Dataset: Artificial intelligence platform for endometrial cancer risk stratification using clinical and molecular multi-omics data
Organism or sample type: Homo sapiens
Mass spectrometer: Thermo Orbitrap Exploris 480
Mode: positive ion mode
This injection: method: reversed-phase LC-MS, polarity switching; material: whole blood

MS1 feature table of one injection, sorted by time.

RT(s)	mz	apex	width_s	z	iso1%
240	112.076	6.7e5	4	-	-
240	437.236	4.2e6	4	1	20
240	415.254	2.7e6	3	1	21
240	84.044	2.2e6	5	-	-
240	309.082	1.4e6	7	1	19
241	84.081	2.0e6	27	-	-
241	289.118	9.2e5	4	1	21
241	136.076	4.9e5	7	-	-
242	218.970	4.4e6	4	1	6
242	130.050	3.8e6	5	1	6
242	88.023	2.2e6	19	-	-
242	248.092	1.2e6	5	1	17
242	247.108	6.9e5	5	-	-
242	303.075	6.9e5	5	1	35
242	259.076	6.2e5	7	-	-
242	129.066	5.8e5	7	-	-
242	672.338	4.9e5	4	2	63
242	84.044	2.1e6	4	-	-
242	271.990	8.2e5	5	-	-
242	312.967	5.6e5	4	-	-
242	385.068	5.1e5	7	-	-
243	347.124	5.0e5	5	-	-
244	74.060	2.6e6	3	1	5
244	481.262	4.2e6	3	1	25
244	459.280	2.6e6	3	1	19
244	497.236	1.4e6	3	-	-
244	586.285	8.7e5	3	2	67
246	79.018	6.4e6	6	-	-
247	70.013	3.5e6	5	-	-
247	116.986	2.9e6	58	-	-
247	74.060	2.8e6	5	-	-
247	319.165	2.0e6	3	1	18
247	86.097	1.5e6	46	-	-
247	520.803	1.1e6	4	1	17
247	175.034	9.1e5	10	-	-
247	181.097	6.5e5	3	-	-
247	83.038	5.5e5	13	-	-
248	358.201	2.2e6	3	1	24
248	215.125	1.2e6	7	1	13
248	157.170	7.3e5	8	-	-
